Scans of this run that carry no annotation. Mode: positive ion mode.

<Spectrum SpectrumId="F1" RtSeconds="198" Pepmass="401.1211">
<moz>167.069 168.144 177.102 184.172 189.128 211.098 235.172 269.087 305.163 307.142 353.162 356.124 357.180 383.156 388.106 399.132 399.205 401.122</moz>
<ab>20 12 13 12 12 24 13 11 11 12 16 13 13 19 11 19 29 100</ab>
</Spectrum>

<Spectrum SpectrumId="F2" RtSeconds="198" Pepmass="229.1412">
<moz>183.075 183.099 188.029 204.963 209.985 211.133 229.139</moz>
<ab>29 17 19 27 30 41 100</ab>
</Spectrum>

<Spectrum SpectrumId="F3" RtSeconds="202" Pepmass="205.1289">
<moz>145.046 169.045 178.117 181.949 194.084 205.128</moz>
<ab>14 17 19 11 4 100</ab>
</Spectrum>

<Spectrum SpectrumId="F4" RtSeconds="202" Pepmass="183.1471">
<moz>97.063 97.967 156.138 159.967 183.150</moz>
<ab>21 16 90 11 100</ab>
</Spectrum>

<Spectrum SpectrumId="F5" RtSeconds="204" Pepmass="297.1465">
<moz>166.079 177.088 184.078 191.099 211.071 219.074 221.097 237.092 238.086 245.090 257.243 261.130 263.159 275.072 279.136 280.137 295.149 297.145</moz>
<ab>8 10 9 9 27 10 12 53 9 9 15 24 9 11 100 45 10 71</ab>
</Spectrum>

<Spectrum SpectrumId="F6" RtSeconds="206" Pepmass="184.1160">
<moz>113.966 149.986 159.968 161.096 163.116 184.115</moz>
<ab>30 17 42 74 19 100</ab>
</Spectrum>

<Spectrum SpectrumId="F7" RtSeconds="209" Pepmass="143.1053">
<moz>97.102 101.069 107.080 113.963 125.096</moz>
<ab>37 17 13 23 100</ab>
</Spectrum>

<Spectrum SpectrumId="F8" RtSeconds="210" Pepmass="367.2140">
<moz>99.041 153.056 165.093 181.084 199.120 211.066 212.960 233.113 239.091 251.124 253.005 265.134 266.148 275.129 291.154 309.167 348.211 365.191</moz>
<ab>21 22 32 19 21 18 18 23 20 100 20 29 19 19 24 46 23 64</ab>
</Spectrum>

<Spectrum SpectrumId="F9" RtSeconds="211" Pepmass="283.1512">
<moz>163.112 171.136 181.126 191.182 207.101 223.103 243.129 246.159 247.095 247.135 253.071 255.092 260.869 265.075 265.146 265.191 281.050 283.148</moz>
<ab>11 12 5 12 12 13 9 10 13 26 10 16 10 15 30 13 9 100</ab>
</Spectrum>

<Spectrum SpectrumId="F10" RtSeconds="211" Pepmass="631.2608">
<moz>163.047 177.047 181.048 217.084 229.140 252.156 253.106 253.141 268.087 272.159 289.161 290.160 326.097 343.104 347.152 449.055 549.296 620.882</moz>
<ab>10 9 100 9 10 10 10 28 10 10 38 10 13 50 10 10 9 10</ab>
</Spectrum>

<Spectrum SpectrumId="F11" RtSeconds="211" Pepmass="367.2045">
<moz>133.016 167.072 168.073 181.041 213.072 225.077 243.173 251.124 252.126 253.122 265.143 291.169 309.162 321.022 333.200 349.197 365.198 367.207</moz>
<ab>10 12 13 9 16 10 9 28 19 16 20 10 21 9 9 29 39 100</ab>
</Spectrum>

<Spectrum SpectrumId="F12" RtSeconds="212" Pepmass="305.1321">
<moz>123.080 135.101 162.102 182.944 211.078 223.119 227.028 247.096 269.211 270.088 271.105 276.047 278.993 281.042 286.244 287.160 303.121 305.134</moz>
<ab>9 8 6 10 9 5 8 6 7 9 8 7 3 8 6 8 9 100</ab>
</Spectrum>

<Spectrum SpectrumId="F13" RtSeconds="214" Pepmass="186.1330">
<moz>93.066 113.029 125.990 127.093 139.117 141.957 163.115 164.120 168.062 181.125 186.132</moz>
<ab>14 15 13 39 12 12 49 16 8 30 100</ab>
</Spectrum>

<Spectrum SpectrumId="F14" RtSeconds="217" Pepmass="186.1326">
<moz>99.061 113.099 125.062 139.073 145.107 146.106 162.094 163.113 164.113 167.082 169.078 181.123 186.134</moz>
<ab>17 12 20 21 26 24 16 100 14 24 4 21 85</ab>
</Spectrum>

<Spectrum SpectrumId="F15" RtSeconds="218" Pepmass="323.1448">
<moz>115.036 116.983 198.046 211.077 239.091 242.131 249.170 263.132 267.154 287.136 303.177 306.213 307.177 321.178 323.148</moz>
<ab>14 11 11 12 11 12 4 13 9 10 12 11 6 8 100</ab>
</Spectrum>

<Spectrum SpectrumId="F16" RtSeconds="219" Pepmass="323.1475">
<moz>169.007 187.079 191.141 193.084 209.079 215.143 234.982 251.071 259.165 281.154 282.189 307.123 307.187 321.155</moz>
<ab>57 70 63 60 63 56 32 100 58 61 56 80 75 52</ab>
</Spectrum>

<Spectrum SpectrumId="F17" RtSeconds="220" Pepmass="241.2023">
<moz>81.068 99.011 119.086 123.076 123.119 133.108 141.148 158.156 164.110 167.089 189.094 199.035 201.038 205.127 223.061 223.133 225.111 241.204</moz>
<ab>20 12 14 15 84 12 16 15 15 17 30 11 19 14 11 16 51 100</ab>
</Spectrum>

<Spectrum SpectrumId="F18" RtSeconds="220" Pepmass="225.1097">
<moz>93.070 183.012 197.116 225.113</moz>
<ab>22 27 27 100</ab>
</Spectrum>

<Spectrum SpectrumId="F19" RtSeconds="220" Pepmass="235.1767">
<moz>86.100 105.132 107.083 127.115 159.118 191.072 193.943 195.094 213.925 229.991 231.090 235.180</moz>
<ab>20 2 7 13 15 11 7 10 10 2 8 100</ab>
</Spectrum>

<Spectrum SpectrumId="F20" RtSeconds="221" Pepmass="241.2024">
<moz>93.096 95.085 119.988 124.120 125.060 133.100 177.164 206.115 209.092 209.161 214.120 223.065 225.108 230.070 241.202</moz>
<ab>20 18 3 7 20 19 11 14 8 4 7 29 31 22 100</ab>
</Spectrum>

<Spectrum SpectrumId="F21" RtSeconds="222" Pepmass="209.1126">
<moz>95.084 97.065 181.078 186.957 191.065 193.116 194.105 209.109</moz>
<ab>18 21 19 9 18 15 19 100</ab>
</Spectrum>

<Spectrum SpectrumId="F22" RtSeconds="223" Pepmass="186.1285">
<moz>77.005 127.088 144.997 163.112 164.114 165.116 181.123 181.945 182.076 186.128</moz>
<ab>14 14 9 83 22 17 31 2 4 100</ab>
</Spectrum>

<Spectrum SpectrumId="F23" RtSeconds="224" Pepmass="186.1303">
<moz>94.037 95.014 121.075 127.082 127.098 128.950 143.083 145.028 150.042 163.052 163.114 164.110 165.112 181.123 186.130</moz>
<ab>8 7 10 15 13 9 10 7 6 12 100 11 7 25 39</ab>
</Spectrum>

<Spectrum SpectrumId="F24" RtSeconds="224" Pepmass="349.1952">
<moz>100.118 125.097 153.065 165.133 182.991 195.172 241.132 247.129 251.130 271.064 314.152 315.171 321.943 331.174 349.195</moz>
<ab>11 6 4 8 7 8 6 3 8 4 2 8 5 5 100</ab>
</Spectrum>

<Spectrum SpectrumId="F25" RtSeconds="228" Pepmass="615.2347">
<moz>115.083 131.073 133.048 133.087 163.080 175.051 177.109 181.046 187.117 197.080 283.168 307.176 313.085 349.169 361.178 379.199 487.925 615.241</moz>
<ab>10 9 13 21 11 10 13 9 17 9 25 9 11 9 11 17 10 100</ab>
</Spectrum>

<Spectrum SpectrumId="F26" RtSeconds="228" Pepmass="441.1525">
<moz>111.091 127.117 151.073 163.110 165.051 182.058 205.098 205.987 218.146 277.093 283.146 284.035 287.009 388.263 389.177 409.134 429.738 439.223</moz>
<ab>67 51 61 55 52 79 71 54 78 55 54 53 58 57 100 52 60 67</ab>
</Spectrum>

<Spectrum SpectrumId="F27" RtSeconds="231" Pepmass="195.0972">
<moz>93.068 121.099 133.102 175.034 195.100</moz>
<ab>11 13 16 9 100</ab>
</Spectrum>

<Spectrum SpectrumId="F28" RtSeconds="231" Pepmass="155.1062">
<moz>85.029 93.068 95.088 101.062 109.100 111.077 119.087 127.112 137.099 155.104</moz>
<ab>18 8 30 12 23 12 22 12 20 100</ab>
</Spectrum>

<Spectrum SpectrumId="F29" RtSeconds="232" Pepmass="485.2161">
<moz>139.063 165.092 184.107 195.095 237.110 245.131 259.094 307.106 314.065 347.231 375.207 385.199 397.240 401.170 425.210 468.262 483.258 485.221</moz>
<ab>12 16 13 15 14 17 17 18 19 16 16 16 13 17 13 15 21 100</ab>
</Spectrum>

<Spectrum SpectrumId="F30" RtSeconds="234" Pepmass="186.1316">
<moz>85.103 89.041 99.058 145.103 163.115 163.967 164.117 167.105 169.155 174.972 180.101 181.125 182.125 186.130</moz>
<ab>6 5 5 13 100 6 9 5 3 6 7 37 7 71</ab>
</Spectrum>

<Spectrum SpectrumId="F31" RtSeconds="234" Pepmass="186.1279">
<moz>79.024 95.014 97.088 121.066 127.091 128.092 141.960 145.105 146.107 161.096 161.123 163.113 164.116 169.117 177.008 180.999 181.124 182.128</moz>
<ab>7 5 2 7 8 5 3 12 5 5 2 100 8 5 3 6 38 11</ab>
</Spectrum>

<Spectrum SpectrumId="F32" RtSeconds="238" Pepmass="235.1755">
<moz>107.083 125.098 147.120 176.973 189.092 216.084 235.177</moz>
<ab>9 8 4 9 4 1 100</ab>
</Spectrum>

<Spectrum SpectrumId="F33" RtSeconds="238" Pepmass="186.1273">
<moz>99.068 126.878 127.092 145.103 151.109 163.113 164.116 180.988 181.127 183.126 186.128</moz>
<ab>6 5 5 11 6 100 10 1 43 6 61</ab>
</Spectrum>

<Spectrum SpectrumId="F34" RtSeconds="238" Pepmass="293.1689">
<moz>107.088 115.034 125.029 127.078 145.046 163.060 177.129 192.045 209.114 233.185 235.094 250.084 256.238 275.188 277.194 277.231 291.149 293.172</moz>
<ab>4 4 5 3 5 4 4 8 19 3 6 6 7 9 6 6 4 100</ab>
</Spectrum>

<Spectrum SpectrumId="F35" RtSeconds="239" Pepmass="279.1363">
<moz>196.086 197.051 200.047 211.075 219.114 223.076 225.089 233.091 233.139 233.935 237.087 238.093 243.108 246.089 251.113 252.103 261.128 279.133</moz>
<ab>15 17 18 17 18 91 29 27 19 18 94 19 16 19 19 27 18 100</ab>
</Spectrum>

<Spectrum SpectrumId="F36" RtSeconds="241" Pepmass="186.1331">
<moz>89.042 97.047 99.061 127.097 128.099 143.998 145.104 149.092 161.998 163.113 167.112 181.123 186.131</moz>
<ab>11 6 6 9 7 4 19 5 3 100 8 39 61</ab>
</Spectrum>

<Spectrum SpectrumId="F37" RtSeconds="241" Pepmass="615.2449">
<moz>137.058 170.987 182.050 193.081 193.121 250.155 300.162 303.206 318.087 326.806 337.158 366.092 397.149 399.223 435.194 539.219 613.319 615.240</moz>
<ab>6 8 7 6 5 8 5 5 5 6 5 6 5 6 7 6 12 100</ab>
</Spectrum>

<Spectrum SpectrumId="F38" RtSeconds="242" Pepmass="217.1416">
<moz>93.068</moz>
<ab>100</ab>
</Spectrum>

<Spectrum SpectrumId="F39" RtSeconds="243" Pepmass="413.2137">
<moz>97.064 99.047 109.107 115.057 133.086 169.100 197.077 205.090 239.126 245.137 253.108 273.089 289.085 309.205 358.053 379.237 411.218 413.216</moz>
<ab>13 15 14 13 17 14 12 13 13 14 12 12 17 17 14 12 15 100</ab>
</Spectrum>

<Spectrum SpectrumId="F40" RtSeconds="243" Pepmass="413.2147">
<moz>109.063 123.078 133.083 157.102 179.141 203.068 223.053 235.047 245.133 292.237 297.164 311.143 322.208 411.153 411.196 411.243 411.271 413.213</moz>
<ab>6 9 6 6 17 8 6 7 6 7 6 10 7 6 7 6 6 100</ab>
</Spectrum>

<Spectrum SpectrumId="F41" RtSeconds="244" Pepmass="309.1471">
<moz>107.050 137.060 153.069 154.099 157.063 161.062 162.068 163.079 179.082 194.104 205.106 219.073 228.163 229.083 235.077 238.094 267.095 309.145</moz>
<ab>4 8 3 3 6 11 10 4 3 4 3 5 4 5 6 4 3 100</ab>
</Spectrum>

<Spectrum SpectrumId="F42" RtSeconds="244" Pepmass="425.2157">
<moz>133.084 146.998 184.074 198.017 207.050 211.121 229.155 246.990 264.083 265.125 268.135 280.086 295.118 295.193 309.142 345.128 423.200 425.212</moz>
<ab>12 14 14 13 12 12 13 16 15 11 16 12 16 11 19 19 40 100</ab>
</Spectrum>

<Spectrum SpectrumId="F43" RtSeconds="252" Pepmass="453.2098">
<moz>111.079 153.055 179.112 202.158 207.094 209.074 210.087 221.110 251.076 251.110 265.101 275.199 320.140 335.181 359.165 415.245 451.266 453.211</moz>
<ab>7 10 8 7 11 17 7 9 11 9 14 7 7 18 7 11 24 100</ab>
</Spectrum>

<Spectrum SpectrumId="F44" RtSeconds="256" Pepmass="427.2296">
<moz>109.099 151.107 153.092 205.038 205.118 209.028 211.088 219.019 221.128 239.125 267.120 287.041 293.176 393.220 393.267 395.230 425.166 427.226</moz>
<ab>5 4 5 4 5 4 9 5 6 13 9 5 5 4 4 5 5 100</ab>
</Spectrum>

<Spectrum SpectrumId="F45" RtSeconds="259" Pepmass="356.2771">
<moz>97.026 131.083 140.139 155.065 166.125 169.084 183.097 197.121 217.133 247.104 293.171 297.170 309.997 323.186 339.164 339.212 347.155 356.275</moz>
<ab>10 10 9 8 8 11 10 7 11 8 7 9 7 7 8 7 9 100</ab>
</Spectrum>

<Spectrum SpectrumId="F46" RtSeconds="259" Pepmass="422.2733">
<moz>117.092 125.092 171.100 189.112 209.108 217.146 218.142 227.130 228.980 234.961 246.138 248.093 311.138 369.219 387.235 388.240 405.250 406.268</moz>
<ab>10 11 20 22 10 32 23 42 12 14 17 15 10 16 100 31 22 16</ab>
</Spectrum>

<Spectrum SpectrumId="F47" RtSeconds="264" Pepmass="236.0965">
<moz>86.096 119.084 165.029 165.933 169.035 177.132 183.111 189.114 199.076 209.042 227.050</moz>
<ab>100 76 54 19 79 56 91 64 84 60 66</ab>
</Spectrum>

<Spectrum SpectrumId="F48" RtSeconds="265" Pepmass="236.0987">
<moz>107.083 125.094 176.069 209.052 210.046 224.253 227.059 231.052 236.100</moz>
<ab>26 35 28 28 21 11 100 33 30</ab>
</Spectrum>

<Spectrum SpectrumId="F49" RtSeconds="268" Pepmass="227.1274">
<moz>156.095 206.042 225.610</moz>
<ab>100 32 97</ab>
</Spectrum>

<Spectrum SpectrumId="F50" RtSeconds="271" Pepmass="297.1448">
<moz>107.049 108.051 133.061 140.035 149.132 152.945 183.097 193.173 211.093 211.954 237.137 239.232 263.167 277.144 279.147 281.229 295.195</moz>
<ab>100 8 12 10 7 8 3 8 11 12 7 13 7 7 7 12 11</ab>
</Spectrum>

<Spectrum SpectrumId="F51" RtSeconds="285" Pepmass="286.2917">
<moz>93.077 99.044 100.117 183.172 187.108 240.232 241.234 242.239 247.064 269.173 281.105 286.291</moz>
<ab>5 4 3 6 2 100 30 4 3 2 1 24</ab>
</Spectrum>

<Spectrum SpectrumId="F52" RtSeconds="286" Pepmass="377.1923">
<moz>102.050 183.142 193.082 209.121 237.195 247.130 255.208 284.052 317.165 347.136 357.225 359.220 359.252 361.198 366.309 377.193</moz>
<ab>7 12 8 6 11 8 7 2 6 8 7 5 13 9 3 100</ab>
</Spectrum>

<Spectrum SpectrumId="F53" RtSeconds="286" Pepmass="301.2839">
<moz>109.098 159.119 194.126 195.145 236.170 239.158 240.229 241.235 243.117 251.120 257.238 262.104 266.239 268.151 283.177 290.153 295.857 301.282</moz>
<ab>3 3 2 2 2 2 100 19 2 2 2 2 1 2 1 3 1 65</ab>
</Spectrum>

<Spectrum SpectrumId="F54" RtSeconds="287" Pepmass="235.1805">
<moz>173.081 177.060 191.034 235.178</moz>
<ab>7 18 13 100</ab>
</Spectrum>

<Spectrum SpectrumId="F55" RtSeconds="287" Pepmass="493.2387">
<moz>118.096 121.095 125.091 139.111 167.071 209.157 281.071 281.134 291.148 295.113 305.134 328.222 395.086 413.246 460.247 477.258 491.253 493.243</moz>
<ab>5 5 6 5 7 5 6 9 5 5 9 5 5 5 6 5 14 100</ab>
</Spectrum>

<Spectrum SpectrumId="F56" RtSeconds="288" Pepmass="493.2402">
<moz>123.043 143.102 151.113 168.074 175.093 177.050 183.096 249.111 290.118 296.149 305.136 307.176 410.177 413.275 438.251 459.282 491.251 493.238</moz>
<ab>5 7 6 5 5 4 4 22 5 4 11 4 5 5 5 8 12 100</ab>
</Spectrum>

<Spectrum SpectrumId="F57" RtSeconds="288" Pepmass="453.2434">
<moz>114.057 117.089 122.064 133.092 176.140 195.063 211.166 227.134 249.153 261.196 264.146 365.129 391.125 403.130 419.236 451.229 451.327 453.247</moz>
<ab>14 15 10 8 7 8 11 11 7 15 10 8 15 7 9 16 7 100</ab>
</Spectrum>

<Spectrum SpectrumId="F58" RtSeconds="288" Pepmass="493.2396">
<moz>85.067 181.124 195.141 203.110 208.108 231.057 245.133 249.104 274.182 279.192 283.134 305.130 350.215 417.212 475.260 476.293 491.264 493.243</moz>
<ab>7 10 7 7 8 7 6 17 8 9 8 14 7 7 7 8 8 100</ab>
</Spectrum>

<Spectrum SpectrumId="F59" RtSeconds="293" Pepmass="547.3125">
<moz>139.107 213.116 227.128 228.132 231.122 245.134 265.181 355.220 374.229 387.198 387.229 401.217 475.305 491.318 511.309 529.298 530.317 547.308</moz>
<ab>29 45 72 54 30 35 24 40 27 70 63 69 27 26 33 56 48 100</ab>
</Spectrum>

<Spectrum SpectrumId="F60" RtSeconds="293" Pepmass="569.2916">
<moz>137.129 159.098 166.103 177.109 189.104 219.111 287.011 309.151 337.201 382.207 395.200 409.159 415.230 423.204 535.281 566.376 567.307 569.293</moz>
<ab>3 3 4 8 3 3 4 6 3 3 8 5 5 4 3 6 4 100</ab>
</Spectrum>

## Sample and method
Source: Homo sapiens
Instrument: maXis
Preparation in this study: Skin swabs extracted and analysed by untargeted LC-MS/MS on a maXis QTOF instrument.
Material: skin swab
Clinical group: healthy
Project: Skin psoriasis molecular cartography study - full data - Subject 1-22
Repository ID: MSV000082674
